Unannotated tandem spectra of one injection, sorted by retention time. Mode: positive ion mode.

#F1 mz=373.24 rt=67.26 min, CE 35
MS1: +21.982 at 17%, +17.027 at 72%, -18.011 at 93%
{"moz": [317.2394, 355.4069, 354.6706, 337.2279, 168.9439, 265.1414, 356.1260, 351.7350, 282.7466, 309.1113, 215.1350, 132.9564, 173.1008, 358.9965, 344.9401, 241.1952, 258.2858, 353.3488],
 "y": [100, 96, 28, 16, 13, 13, 11, 9, 9, 8, 7, 7, 6, 6, 6, 5, 5, 5]}

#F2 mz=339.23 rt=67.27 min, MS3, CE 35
{"moz": [321.2900, 303.3089, 293.2554, 285.3306, 217.3398, 215.1079, 271.2052, 161.1137, 223.3922, 203.2291, 255.4224],
 "y": [100, 10, 4, 3, 3, 3, 3, 3, 3, 2, 2]}

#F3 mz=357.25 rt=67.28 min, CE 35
{"moz": [339.3452, 263.1825, 321.3927, 316.1190, 297.2299, 355.1890],
 "y": [100, 4, 3, 3, 3, 2]}

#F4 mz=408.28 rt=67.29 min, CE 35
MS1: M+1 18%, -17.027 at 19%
{"moz": [391.2751, 390.3577, 373.2793, 141.0659, 318.0859, 344.9879, 184.9658, 312.2129, 221.7933, 173.0990, 353.2050, 355.1679, 378.4136, 337.1352, 338.8127, 279.2122, 264.7859, 323.9268],
 "y": [100, 67, 47, 22, 20, 19, 14, 13, 11, 11, 11, 10, 9, 7, 6, 5, 5, 5]}

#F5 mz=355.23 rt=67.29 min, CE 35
{"moz": [337.2519, 313.9315, 297.1180, 253.1904, 319.0184, 188.8979],
 "y": [100, 36, 3, 3, 3, 2]}

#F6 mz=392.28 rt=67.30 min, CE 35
{"moz": [149.9233, 374.0208, 343.2397, 280.0581, 166.9565, 148.9736, 261.7432, 375.1312, 357.0274, 168.0456, 153.1006, 279.0463, 156.1352, 285.2420, 357.7105, 306.2253, 169.1970, 176.9015],
 "y": [100, 82, 77, 59, 58, 56, 55, 43, 41, 39, 25, 23, 20, 20, 19, 18, 17, 16]}

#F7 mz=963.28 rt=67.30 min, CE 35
{"moz": [919.6686, 933.9783, 711.8463, 878.3277, 909.8928, 894.5865, 374.0977],
 "y": [100, 85, 35, 28, 24, 8, 6]}

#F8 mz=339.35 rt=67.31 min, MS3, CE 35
{"moz": [321.2631, 213.1422, 297.3736, 226.9966, 303.1028, 170.8729, 241.2825],
 "y": [100, 3, 3, 2, 2, 2, 2]}

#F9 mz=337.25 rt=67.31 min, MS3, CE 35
{"moz": [319.3148, 181.1307, 293.5695, 249.1046, 241.1659, 239.1120, 283.3349, 119.0032, 145.1776, 185.0182, 280.3666, 216.9486, 106.9889, 281.4545, 301.3672, 243.2859, 255.3079, 161.2991],
 "y": [100, 25, 21, 20, 17, 15, 15, 12, 12, 11, 10, 8, 8, 7, 7, 7, 7, 7]}

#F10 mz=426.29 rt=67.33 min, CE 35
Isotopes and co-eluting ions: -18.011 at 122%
{"moz": [409.3269, 408.2915, 390.4538, 236.8481, 366.0641, 391.1689, 348.0458, 358.7702, 219.7547, 294.2697, 316.1495, 208.8095, 296.9155, 381.0837, 352.2367, 395.1860, 285.1525, 379.2190],
 "y": [100, 87, 71, 49, 28, 28, 27, 25, 24, 19, 16, 15, 14, 14, 12, 12, 11, 11]}

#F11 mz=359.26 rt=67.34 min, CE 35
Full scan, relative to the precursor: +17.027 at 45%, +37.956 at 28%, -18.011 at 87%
{"moz": [341.2506, 323.3306, 350.1493, 251.2629, 317.9216, 329.3152, 283.1111, 342.1723, 296.3708, 331.1969, 315.0411, 105.0788, 253.2670, 287.0749, 192.9941],
 "y": [100, 24, 8, 7, 6, 5, 4, 3, 3, 3, 3, 2, 2, 2, 2]}

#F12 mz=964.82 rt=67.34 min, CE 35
{"moz": [934.7656, 904.4038, 731.9304, 920.8444, 935.7993, 368.1686, 845.6084, 809.6946, 810.5838, 871.9367, 423.3941, 437.8049],
 "y": [100, 29, 18, 16, 16, 13, 11, 8, 5, 4, 4, 3]}

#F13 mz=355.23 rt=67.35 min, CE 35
{"moz": [337.2243, 313.8767, 319.2686, 297.2678, 327.2061, 229.1742, 159.1650, 269.2517, 225.2699],
 "y": [100, 26, 5, 5, 4, 3, 3, 2, 2]}

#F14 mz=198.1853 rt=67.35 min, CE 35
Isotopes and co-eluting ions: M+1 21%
{"moz": [97.0423, 82.8807, 107.0137, 111.0770, 94.9606, 121.0317, 180.1527, 128.0032, 125.1497, 79.0162, 113.9682, 81.0740, 156.1854, 100.0409, 109.0816, 66.9884, 181.1933, 68.9820],
 "y": [100, 72, 61, 47, 37, 36, 35, 30, 28, 28, 27, 20, 20, 19, 17, 14, 13, 12]}

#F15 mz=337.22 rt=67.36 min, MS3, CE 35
{"moz": [319.2925, 195.2037, 241.4555, 243.3934, 267.2166, 167.0179, 251.5922, 227.2015, 269.2193, 261.1715, 171.0787, 293.4903, 279.1227, 239.1073, 180.8291, 147.1342, 321.3546, 192.8866],
 "y": [100, 17, 16, 13, 13, 9, 9, 7, 7, 6, 6, 6, 6, 5, 5, 5, 5, 5]}

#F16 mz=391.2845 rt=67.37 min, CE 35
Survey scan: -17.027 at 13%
{"moz": [361.0673, 343.2757, 148.9192, 167.0283, 149.9825, 137.1704, 375.2848, 374.1465, 279.9983, 249.2541, 336.1780, 305.2536, 356.9644, 291.2687, 261.1089, 207.1176, 164.8439, 162.9279],
 "y": [100, 95, 87, 60, 56, 46, 46, 44, 38, 24, 22, 21, 19, 16, 16, 16, 13, 12]}

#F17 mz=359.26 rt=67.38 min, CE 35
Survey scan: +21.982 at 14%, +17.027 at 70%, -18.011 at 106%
{"moz": [341.2910, 323.3306, 265.2122, 183.2369, 255.1307, 310.1873, 322.7296],
 "y": [100, 30, 4, 3, 3, 2, 2]}

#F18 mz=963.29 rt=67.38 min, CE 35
{"moz": [933.7430, 851.5099, 862.7486, 742.5963, 945.6382, 941.7952, 900.2341, 919.4883, 935.7740, 942.4186, 829.6062, 839.4011],
 "y": [100, 46, 31, 22, 17, 15, 14, 12, 8, 6, 5, 2]}

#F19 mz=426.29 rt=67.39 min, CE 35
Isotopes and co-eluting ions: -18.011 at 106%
{"moz": [408.1014, 360.9990, 408.9662, 380.2420, 390.7840, 366.1086, 163.1506, 362.1447, 237.9977, 403.1801, 352.3307, 289.0594, 312.0836, 152.1115, 220.2438, 373.2149, 224.2066, 384.7486],
 "y": [100, 39, 35, 28, 25, 21, 20, 15, 13, 11, 11, 10, 10, 10, 9, 8, 8, 8]}

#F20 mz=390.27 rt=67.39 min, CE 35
{"moz": [341.2190, 372.8391, 300.8247, 381.7434, 309.0596, 345.9011, 327.2194, 316.3848, 194.0894, 350.4220, 294.7594, 221.2596, 323.1276, 141.1620, 318.0843, 224.8963, 153.0374],
 "y": [100, 41, 11, 10, 8, 7, 6, 6, 5, 4, 3, 3, 2, 2, 2, 2, 2]}

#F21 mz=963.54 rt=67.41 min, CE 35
{"moz": [900.3660, 934.2866, 919.4316, 862.4304, 944.8604, 901.1693, 897.5823, 911.0173, 926.9017, 891.2814, 797.6209, 935.7548, 898.8351, 487.1617, 420.0632, 848.4933, 300.9858, 561.4687],
 "y": [100, 57, 41, 29, 28, 26, 22, 20, 18, 16, 14, 8, 8, 7, 5, 4, 4, 4]}

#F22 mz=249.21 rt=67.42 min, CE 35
{"moz": [172.9822, 114.9110, 231.0265, 193.2174, 174.9357],
 "y": [100, 29, 9, 4, 3]}

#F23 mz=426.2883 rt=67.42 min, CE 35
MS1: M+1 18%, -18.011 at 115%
{"moz": [409.1738, 379.6927, 366.7232, 209.1075, 408.2178, 385.2602, 282.8322],
 "y": [100, 62, 61, 60, 59, 46, 17]}

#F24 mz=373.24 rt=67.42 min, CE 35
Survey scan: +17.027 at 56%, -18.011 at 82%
{"moz": [355.2289, 317.1638, 336.8617, 279.2941, 363.8056, 243.0244, 281.2765, 275.2058, 285.2336, 269.0413, 227.0917, 356.1474, 291.3022, 366.9032, 358.1293, 157.0079, 284.1393, 309.0799],
 "y": [100, 51, 35, 29, 19, 16, 12, 9, 9, 8, 8, 8, 7, 6, 6, 6, 6, 5]}

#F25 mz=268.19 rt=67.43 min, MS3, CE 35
{"moz": [212.1366, 252.1381],
 "y": [100, 6]}

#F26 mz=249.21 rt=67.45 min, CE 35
{"moz": [172.8710, 230.9795, 101.0226, 151.0166, 193.0822, 95.0605, 203.1105, 206.8363],
 "y": [100, 23, 5, 3, 3, 2, 2, 2]}

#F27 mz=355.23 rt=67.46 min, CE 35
{"moz": [337.3672, 313.8122, 261.2809, 327.2500, 231.1099, 346.3674, 225.2522, 330.7144, 256.2635, 297.1738, 210.8626, 274.1758, 199.2316],
 "y": [100, 35, 4, 3, 3, 3, 3, 3, 3, 2, 2, 2, 2]}

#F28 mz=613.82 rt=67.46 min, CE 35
{"moz": [527.6733, 595.5384, 309.7805, 416.8088, 384.9869, 498.1685, 534.2719, 484.3125, 473.2422, 503.9717, 195.7707, 398.9811, 465.3961, 551.2892, 363.2713, 467.7803, 539.3254, 194.9731],
 "y": [100, 89, 62, 57, 42, 37, 37, 30, 29, 28, 28, 26, 26, 22, 21, 16, 16, 14]}

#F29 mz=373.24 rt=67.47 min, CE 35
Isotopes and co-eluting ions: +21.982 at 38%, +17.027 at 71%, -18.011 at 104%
{"moz": [355.2675, 337.2770, 281.2817, 356.0298, 327.3383, 310.2758, 324.1714, 265.1460, 243.0705, 259.0076, 125.0849, 263.1464, 198.8563, 176.8330],
 "y": [100, 15, 12, 9, 9, 7, 6, 6, 4, 4, 3, 3, 3, 2]}

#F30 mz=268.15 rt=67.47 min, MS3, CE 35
{"moz": [212.0463, 252.1998],
 "y": [100, 7]}

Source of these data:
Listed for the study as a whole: food metagenome, blank sample
Acquired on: LTQ-FT (Thermo Fisher Scientific)
Sample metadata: food: Yogurt; organism: food metagenome
Title: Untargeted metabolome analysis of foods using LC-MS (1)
